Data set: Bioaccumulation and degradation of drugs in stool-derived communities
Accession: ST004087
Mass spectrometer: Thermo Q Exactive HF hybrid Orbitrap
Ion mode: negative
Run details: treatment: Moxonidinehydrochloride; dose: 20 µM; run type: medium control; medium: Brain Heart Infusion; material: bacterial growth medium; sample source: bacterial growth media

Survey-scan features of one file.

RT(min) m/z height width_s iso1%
2.79 287.136 2.8e5 4 -
2.79 446.191 1.8e5 1 -
2.79 185.006 1.7e5 2 -
2.79 339.087 1.6e5 2 -
2.79 444.174 1.5e5 4 -
2.79 207.051 1.4e5 6 -
2.79 262.094 1.2e5 3 -
2.79 476.237 1.2e5 4 -
2.80 292.167 1.3e6 2 25
2.80 373.173 1.3e6 6 16
2.80 499.253 1.1e6 2 18
2.80 253.131 1.0e6 2 -
2.80 290.136 7.6e5 3 -
2.80 72.008 7.0e5 2 -
2.80 549.088 4.0e5 2 -
2.80 445.194 3.8e5 2 -
2.80 369.043 3.5e5 2 -
2.80 327.168 2.4e5 2 -
2.80 172.022 2.3e5 2 -
2.80 331.178 1.8e5 2 -
2.80 571.274 1.7e5 3 -
2.80 101.071 1.4e5 2 -
2.81 74.024 1.4e6 2 -
2.81 392.114 1.1e6 2 17
2.81 431.179 7.1e5 3 -
2.81 238.987 5.3e5 3 -
2.81 180.981 4.2e5 2 -
2.81 325.054 3.5e5 2 -
2.81 406.184 3.2e5 4 -
2.81 295.094 3.1e5 2 -
2.81 180.077 2.8e5 3 -
2.81 105.031 2.7e5 2 -
2.81 435.236 1.7e5 4 -
2.81 379.136 1.2e5 3 -
2.81 87.008 1.1e6 7 -
2.81 403.149 1.0e6 2 -
2.81 546.735 9.1e5 2 -
2.81 246.109 6.9e5 3 -
2.81 429.199 6.6e5 2 -
2.81 297.086 5.2e5 2 -
2.81 586.285 4.6e5 2 -
2.81 95.024 4.5e5 2 -
2.81 604.248 4.1e5 3 -
2.81 399.054 3.7e5 2 -
2.81 132.042 3.7e5 3 -
2.81 658.307 3.6e5 2 -
2.81 547.234 3.0e5 3 -
2.81 529.264 2.7e5 2 -
2.81 404.187 2.5e5 4 -
2.81 211.001 2.5e5 2 -
2.81 474.221 2.3e5 6 -
2.82 138.984 1.4e6 2 -
2.82 147.042 1.1e6 2 -
2.82 315.081 7.5e5 2 -
2.82 389.168 7.3e5 3 -
2.82 183.970 7.0e5 2 -
2.82 383.115 6.1e5 3 -
2.82 195.992 6.0e5 2 -
2.82 145.550 5.8e5 2 -
2.82 293.100 5.6e5 2 -
2.82 85.029 5.5e5 4 -
2.82 629.310 5.5e5 2 -
2.82 201.981 5.0e5 2 -
2.82 111.019 3.9e5 4 -
2.82 419.131 3.7e5 2 -
2.82 502.216 3.5e5 3 -
2.82 365.157 3.3e5 2 -
2.82 148.061 2.4e5 2 -
2.82 357.226 2.2e5 5 -
2.82 549.279 1.5e5 3 -
2.83 417.163 1.0e6 2 -
2.83 220.082 8.0e5 2 -
2.83 374.169 7.2e5 2 -
2.83 253.014 5.8e5 2 -
2.83 191.003 5.2e5 3 -
2.83 279.018 5.1e5 2 -
2.83 345.142 4.9e5 5 -
2.83 345.050 4.2e5 2 -
2.83 393.994 4.1e5 2 -
2.83 182.996 3.8e5 3 -
2.83 289.068 3.4e5 2 -
2.83 382.174 3.2e5 2 -
2.83 205.976 3.1e5 2 -
2.83 260.039 3.1e5 2 -
2.83 262.057 2.7e5 4 -
2.83 286.974 2.6e5 2 -
2.83 94.994 2.5e5 2 -
2.83 116.034 2.4e5 4 -
2.83 88.987 2.4e5 4 -
2.83 459.138 2.4e5 2 -
2.83 335.146 2.1e5 2 -
2.83 244.022 1.7e5 4 -
2.83 253.057 1.4e5 5 -
2.83 174.088 1.2e6 2 -
2.83 193.035 5.1e5 5 -
2.83 258.110 4.7e5 2 -
2.83 337.126 4.4e5 3 -
2.83 676.307 3.7e5 2 -
2.83 299.136 1.7e5 6 -
2.84 202.083 8.0e5 2 -
2.84 343.210 6.2e5 3 -
2.84 456.210 6.0e5 3 -
2.84 574.214 4.1e5 2 -
2.84 416.179 2.5e5 4 -
2.84 688.316 2.3e5 2 -
2.84 98.024 2.1e5 12 -
2.84 281.107 1.3e5 2 -
2.85 318.131 1.3e6 3 16
2.85 393.152 9.3e5 3 -
2.85 171.006 7.2e5 3 -
2.85 308.099 5.7e5 3 -
2.85 293.049 4.9e5 2 -
2.85 324.168 4.4e5 3 -
2.85 274.105 3.7e5 3 -
2.85 415.184 2.5e5 3 -
2.85 343.235 2.0e5 3 -
2.85 561.215 2.0e5 2 -
2.86 523.325 1.1e6 3 36
2.86 511.098 5.2e5 1 -
2.86 701.274 4.9e5 2 -
2.86 559.199 4.7e5 2 -
2.86 513.123 3.8e5 2 -
2.86 235.076 3.6e5 2 -
2.86 215.033 2.2e5 3 -
2.86 210.991 1.3e6 2 -
2.86 545.184 1.2e6 2 14
2.86 547.227 9.5e5 2 56
2.86 315.204 8.7e5 3 -
2.86 276.120 5.8e5 3 -
2.86 415.231 4.4e5 2 -
2.86 329.220 4.1e5 3 -
2.86 385.174 4.0e5 2 -
2.86 473.163 3.7e5 2 -
2.86 119.034 3.2e5 4 -
2.86 601.212 2.9e5 2 -
2.86 499.180 1.9e5 2 -
2.86 537.168 1.9e5 2 -
2.86 532.189 1.9e5 2 -
2.86 504.232 1.8e5 2 -
2.86 688.173 1.6e5 2 -
2.86 618.237 1.5e5 2 -
2.86 521.173 1.5e5 2 -
2.86 146.938 1.4e5 3 -
2.86 319.115 1.3e5 3 -
2.87 589.210 1.1e6 2 22
2.87 558.216 9.0e5 2 -
2.87 228.064 8.0e5 2 -
2.87 729.232 7.7e5 2 -
2.87 354.178 7.5e5 2 17
2.87 250.093 6.4e5 5 -
2.87 431.105 5.6e5 3 23
2.87 96.778 5.4e5 2 -
2.87 373.192 4.8e5 2 -
2.87 414.200 4.7e5 2 -
2.87 459.045 4.6e5 3 31
2.87 173.926 4.5e5 3 -
2.87 598.285 4.5e5 2 -
2.87 96.780 4.3e5 2 -
2.87 379.083 4.2e5 2 -
2.87 401.168 3.1e5 3 -
2.87 166.062 2.8e5 2 -
2.87 320.146 2.8e5 2 -
2.87 168.042 2.7e5 2 -
2.87 122.072 2.6e5 2 -
2.87 373.221 2.5e5 4 -
2.87 592.210 2.4e5 2 -
2.87 304.145 2.3e5 2 -
2.87 358.173 2.1e5 2 -
2.87 475.131 2.0e5 2 -
2.87 166.965 2.0e5 4 -
2.87 311.038 1.7e5 2 -
2.87 129.936 1.6e5 2 -
2.87 416.252 1.5e5 3 -
2.87 218.030 1.4e5 2 -
2.87 441.035 1.4e5 2 -
2.87 412.256 1.4e5 2 -
2.87 165.074 1.3e5 12 -
2.87 159.077 1.3e5 2 -
2.88 403.184 1.2e6 6 -
2.88 433.194 8.0e5 2 -
2.88 722.301 5.4e5 2 50
2.88 419.179 3.7e5 3 -
2.88 167.997 3.7e5 2 -
2.88 745.301 3.1e5 2 -
2.88 276.139 2.2e5 2 -
2.88 375.152 2.2e5 3 -
2.88 396.189 2.1e5 3 -
2.88 395.131 1.6e5 3 -
2.88 663.286 1.4e5 3 -
2.88 490.216 1.2e5 2 -
2.88 547.200 1.1e6 1 -
2.88 323.029 7.9e5 2 11
2.88 304.115 5.7e5 3 -
2.88 329.147 4.2e5 2 -
2.88 447.173 2.0e5 3 -
2.88 422.178 1.8e5 2 -
2.88 418.166 1.3e5 3 -
2.89 272.173 1.4e6 3 11
2.89 253.131 7.6e5 2 -
2.89 178.072 5.6e5 2 -
2.89 473.091 4.9e5 2 -
2.89 544.226 4.2e5 2 -
2.89 460.205 3.9e5 6 20
2.89 343.162 2.6e5 3 -
2.89 543.690 2.4e5 3 -
2.89 101.024 2.3e5 25 -
2.89 547.289 2.1e5 2 -
2.89 329.194 2.0e5 3 -
2.89 487.216 2.0e5 4 -
2.89 489.203 1.4e5 2 -
2.90 161.056 8.0e5 5 -
2.90 537.063 7.0e5 1 -
2.90 246.109 6.7e5 2 -
2.90 677.338 4.6e5 2 34
2.90 303.060 3.3e5 2 -
2.90 133.027 3.2e5 2 -
2.90 405.071 2.4e5 3 -
2.90 336.168 1.9e5 2 -
2.90 140.011 1.4e5 2 -
2.90 362.023 1.3e5 2 -
2.90 115.003 8.9e5 2 -
2.90 114.019 5.1e5 2 -
2.90 373.065 4.2e5 2 -
2.90 185.056 3.6e5 3 -
2.90 371.157 3.6e5 2 -
2.90 415.124 3.6e5 2 -
2.90 198.991 2.2e5 2 -
2.90 543.242 2.0e5 2 -
2.90 400.232 1.4e5 5 -
2.90 310.152 1.3e5 5 -
2.91 483.294 1.0e6 2 27
2.91 202.083 7.3e5 3 -
2.91 342.143 6.8e5 2 -
2.91 443.632 6.3e5 2 -
2.91 189.051 5.8e5 2 -
2.91 264.147 5.3e5 2 -
2.91 158.925 5.0e5 2 -
2.91 257.126 4.9e5 3 -
2.91 294.928 4.9e5 2 -
2.91 308.162 4.9e5 3 -
2.91 420.022 4.5e5 2 -
2.91 257.114 4.3e5 2 -
2.91 581.272 4.3e5 2 -
2.91 210.962 4.2e5 3 -
2.91 559.238 3.9e5 2 -
2.91 178.940 3.2e5 2 -
2.91 355.103 2.9e5 2 -
2.91 97.238 2.9e5 2 -
2.91 178.884 2.5e5 2 -
2.91 259.034 1.7e5 2 -
2.91 444.134 1.7e5 2 -
2.91 332.110 1.6e5 6 -
2.91 617.243 1.5e5 2 -
2.91 99.008 1.3e5 3 -
2.92 322.045 1.3e6 2 -
2.92 196.950 1.2e6 2 -
2.92 303.131 6.5e5 2 17
2.92 197.895 4.2e5 2 -
2.92 376.136 3.2e5 2 -
2.92 216.928 2.7e5 3 -
2.92 204.015 2.7e5 2 -
2.92 272.089 2.4e5 2 -
2.92 96.701 2.4e5 2 -
2.92 331.055 2.1e5 2 -
2.92 73.230 1.7e5 2 -
2.92 412.882 1.2e5 2 -
2.92 412.113 2.3e5 4 -
2.92 112.936 2.3e5 2 -
2.92 238.003 2.0e5 2 -
2.92 314.906 1.9e5 2 -
2.92 176.020 1.7e5 2 -
2.92 80.963 1.7e5 2 -
2.93 190.974 1.2e6 3 -
2.93 300.049 6.2e5 2 -
2.93 460.028 5.8e5 2 -
2.93 164.956 3.4e5 3 -
2.93 301.188 3.2e5 5 -
2.93 270.157 2.4e5 3 -
2.93 406.075 2.3e5 3 -
2.93 364.065 2.2e5 2 -
2.94 274.105 1.2e6 3 8
2.94 369.058 1.1e6 2 -
2.94 467.035 7.5e5 2 -
2.94 423.163 5.5e5 4 -
2.94 383.059 3.8e5 1 -
2.94 433.158 3.8e5 3 -
2.94 404.131 3.0e5 2 -
2.94 88.987 3.0e5 4 -
2.94 330.071 2.7e5 2 -
2.94 297.083 2.5e5 2 -
2.95 445.193 1.2e6 2 18
2.95 268.055 5.9e5 1 -
2.95 543.170 5.9e5 2 -
2.95 444.247 5.9e5 3 -
2.95 673.270 5.7e5 3 21
2.95 328.174 5.3e5 2 -
2.95 293.099 2.7e5 3 -
2.95 251.115 2.4e5 3 -
2.95 262.105 2.1e5 3 -
2.95 206.067 1.9e5 8 -
2.95 248.078 1.5e5 3 -
2.95 393.222 1.5e6 2 -
2.95 188.067 1.3e6 2 -
2.95 308.099 1.3e6 3 -
2.95 309.132 1.3e6 2 -
2.95 246.073 1.2e6 3 -
2.95 156.077 1.1e6 2 -
2.95 266.088 9.0e5 3 12
2.95 292.115 8.4e5 2 -
2.95 259.105 8.3e5 3 -
2.95 116.928 8.2e5 16 -
2.95 345.214 8.2e5 6 -
2.95 180.148 7.5e5 2 -
2.95 619.306 7.0e5 2 -
2.95 155.059 6.9e5 2 -
2.95 567.334 6.2e5 2 -
2.95 521.328 5.8e5 2 -
2.95 93.045 4.7e5 2 -
2.95 505.180 3.9e5 3 -
2.95 420.174 3.8e5 2 -
2.95 376.102 3.5e5 2 -
2.95 61.987 3.5e5 8 -
2.95 379.136 3.2e5 2 -
2.95 351.141 2.7e5 2 -
2.95 430.231 2.4e5 3 -
2.95 165.040 2.4e5 3 -
2.95 110.072 2.2e5 2 -
2.95 386.241 2.0e5 5 -
2.95 137.035 2.0e5 3 -
2.95 307.115 1.9e5 2 -
2.95 531.279 1.6e5 3 -
2.95 135.029 1.5e5 3 -
2.95 346.137 1.5e5 3 -
2.95 108.056 1.4e5 3 -
2.95 501.268 1.3e5 3 -
2.96 373.210 1.3e6 3 18
2.96 242.151 9.8e5 3 -
2.96 68.995 9.3e5 8 -
2.96 290.100 7.1e5 3 -
2.96 195.051 5.6e5 4 -
2.96 153.148 5.5e5 2 -
2.96 358.210 4.9e5 2 -
2.96 472.205 4.2e5 2 -
2.96 239.115 4.1e5 2 -
2.96 119.034 4.0e5 3 -
2.96 362.121 4.0e5 3 -
2.96 236.077 3.7e5 3 -
2.96 387.152 3.2e5 2 -
2.96 420.236 2.8e5 2 -
2.96 402.236 2.8e5 2 -
2.96 367.136 2.7e5 2 -
2.96 372.225 2.7e5 3 -
2.96 673.317 2.6e5 3 -
2.96 391.147 2.2e5 3 -
2.96 455.263 1.8e5 3 -
2.96 423.664 1.8e5 4 -
2.96 375.152 1.6e5 3 -
2.96 416.215 1.4e5 3 -
2.96 473.273 1.4e5 3 -
2.96 359.050 1.2e5 3 -
2.97 190.072 1.3e6 4 -
2.97 243.062 1.3e6 2 13
2.97 215.067 1.1e6 2 -
2.97 211.083 1.1e6 2 8
2.97 171.041 8.8e5 2 -
2.97 287.173 8.6e5 2 -
2.97 388.147 7.8e5 2 21
2.97 337.126 6.7e5 2 -
2.97 406.220 5.6e5 3 -
2.97 289.116 5.4e5 2 -
2.97 162.040 5.1e5 3 -
2.97 320.110 4.8e5 3 -
2.97 359.194 4.8e5 3 -
2.97 280.104 4.5e5 3 -
2.97 516.280 3.6e5 2 -
2.97 276.084 3.4e5 2 -
2.97 460.242 3.4e5 3 -
2.97 146.095 3.2e5 2 -
2.97 250.093 3.1e5 3 -
2.97 305.018 3.0e5 2 -
2.97 331.126 3.0e5 3 -
2.97 317.183 2.7e5 3 -
2.97 382.173 2.7e5 3 -
2.97 388.220 2.7e5 2 -
2.97 340.163 2.5e5 2 -
2.97 220.082 2.4e5 3 -
2.97 474.257 2.3e5 3 -
2.97 357.104 2.3e5 2 -
2.97 444.174 2.2e5 2 -
2.97 390.116 2.1e5 2 -
2.97 485.201 2.0e5 6 -
2.97 318.094 1.9e5 2 -
2.97 370.210 1.8e5 2 -
2.97 349.137 1.7e5 2 -
2.97 332.032 1.7e5 2 -
2.97 367.173 1.6e5 2 -
2.97 425.179 1.5e5 3 -
2.97 318.167 1.4e5 2 -
2.97 418.158 1.4e5 3 -
2.97 432.174 1.4e5 6 -
